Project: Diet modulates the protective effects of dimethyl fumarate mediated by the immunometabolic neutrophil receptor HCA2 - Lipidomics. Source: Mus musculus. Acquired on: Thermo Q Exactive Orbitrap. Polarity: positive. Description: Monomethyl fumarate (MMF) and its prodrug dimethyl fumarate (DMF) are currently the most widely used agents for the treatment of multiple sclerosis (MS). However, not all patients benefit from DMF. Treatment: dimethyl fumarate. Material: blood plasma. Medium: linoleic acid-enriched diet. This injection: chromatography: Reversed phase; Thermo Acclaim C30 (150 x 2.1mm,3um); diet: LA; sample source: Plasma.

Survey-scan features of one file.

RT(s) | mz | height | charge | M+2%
777 | 2415.806 | 1.0e6 | - | -
780 | 1621.262 | 7.4e6 | 1 | 34
780 | 1215.931 | 3.8e6 | 2 | -
780 | 2038.526 | 2.7e6 | 1 | -
780 | 1609.733 | 2.6e6 | 2 | -
780 | 2039.023 | 2.6e6 | 1 | -
780 | 2026.000 | 1.6e6 | 2 | -
780 | 2034.503 | 1.2e6 | 2 | -
784 | 864.648 | 8.4e6 | 1 | 19
784 | 1666.195 | 7.1e6 | 1 | 58
784 | 826.572 | 3.9e6 | 1 | 26
784 | 1238.399 | 3.4e6 | 2 | -
784 | 811.100 | 3.2e6 | 1 | -
784 | 1632.204 | 3.0e6 | 2 | -
784 | 1644.729 | 1.8e6 | 1 | -
784 | 1272.390 | 1.4e6 | - | -
784 | 1734.176 | 1.2e6 | 1 | -
784 | 751.527 | 1.2e6 | - | -
784 | 1249.924 | 1.1e6 | 2 | -
784 | 1273.891 | 1.1e6 | - | -
784 | 1284.419 | 7.0e5 | - | -
787 | 946.574 | 2.8e6 | 1 | 10
787 | 868.556 | 1.4e6 | - | -
787 | 1251.408 | 1.2e6 | 2 | -
787 | 901.637 | 1.1e6 | 1 | -
787 | 1646.208 | 1.0e6 | - | -
787 | 1014.563 | 9.6e5 | 1 | -
787 | 886.626 | 6.3e5 | - | -
787 | 1609.227 | 5.1e5 | - | -
791 | 1624.221 | 8.7e6 | 1 | 59
791 | 1592.244 | 4.1e6 | 1 | -
791 | 764.641 | 4.1e6 | 1 | -
791 | 804.632 | 4.0e6 | 1 | -
791 | 1217.912 | 3.7e6 | 2 | -
791 | 782.653 | 2.7e6 | - | -
791 | 1484.919 | 1.9e6 | 1 | -
791 | 1595.250 | 1.8e6 | 1 | -
791 | 895.577 | 1.8e6 | 1 | -
791 | 1230.420 | 1.6e6 | 2 | -
791 | 1501.946 | 1.5e6 | 1 | -
791 | 1648.208 | 1.4e6 | 1 | -
791 | 1692.206 | 1.3e6 | 1 | -
791 | 892.603 | 1.2e6 | - | -
791 | 1482.907 | 1.2e6 | 1 | -
791 | 1618.258 | 1.1e6 | 1 | -
791 | 929.733 | 9.5e5 | - | -
791 | 603.591 | 8.0e5 | - | -
791 | 847.664 | 7.7e5 | - | -
791 | 1167.811 | 6.9e5 | - | -
791 | 1229.437 | 6.5e5 | - | -
791 | 1082.549 | 6.1e5 | - | -
791 | 1504.885 | 5.4e5 | 1 | -
791 | 1606.259 | 5.3e5 | - | -
791 | 903.590 | 3.8e5 | - | -
791 | 822.599 | 3.4e5 | - | -
791 | 1430.124 | 3.1e5 | - | -
794 | 834.598 | 5.1e6 | - | -
794 | 1650.231 | 2.5e6 | 1 | 54
794 | 1566.230 | 2.0e6 | 1 | 44
794 | 730.576 | 1.5e6 | 1 | -
794 | 783.574 | 1.4e6 | - | -
794 | 777.621 | 1.2e6 | - | -
794 | 823.604 | 1.1e6 | 2 | -
794 | 1506.899 | 1.1e6 | 1 | -
794 | 691.529 | 9.4e5 | 1 | -
794 | 815.715 | 9.1e5 | - | -
794 | 1573.272 | 8.5e5 | - | -
794 | 589.556 | 7.1e5 | - | -
794 | 747.610 | 7.0e5 | - | -
794 | 873.683 | 6.5e5 | - | -
794 | 1500.933 | 6.4e5 | - | -
797 | 1398.150 | 8.5e6 | 1 | 40
797 | 860.614 | 7.1e6 | 1 | -
797 | 1424.165 | 5.2e6 | 1 | 42
797 | 738.625 | 4.8e6 | 1 | 15
797 | 756.636 | 4.2e6 | 1 | -
797 | 778.577 | 4.0e6 | 1 | -
797 | 844.619 | 2.5e6 | 1 | -
797 | 698.256 | 2.5e6 | - | -
797 | 699.256 | 1.8e6 | - | -
797 | 576.572 | 1.5e6 | - | -
797 | 700.254 | 1.4e6 | - | -
797 | 1395.189 | 1.3e6 | 1 | -
797 | 848.614 | 1.1e6 | 1 | -
797 | 890.664 | 7.4e5 | 1 | -
797 | 1423.150 | 7.4e5 | - | -
797 | 995.660 | 5.3e5 | - | -
797 | 800.558 | 5.1e5 | - | -
797 | 346.333 | 5.0e5 | - | -
797 | 858.599 | 3.9e5 | - | -
801 | 570.548 | 1.0e7 | 1 | 8
801 | 1198.092 | 9.3e6 | 1 | 28
801 | 778.619 | 7.1e6 | 1 | -
801 | 904.602 | 6.5e6 | 1 | 18
801 | 605.585 | 5.0e6 | 1 | 8
801 | 820.619 | 3.1e6 | 1 | -
801 | 609.534 | 2.4e6 | - | -
801 | 852.589 | 1.5e6 | 1 | 16
801 | 875.624 | 1.2e6 | 1 | -
801 | 626.514 | 1.2e6 | - | -
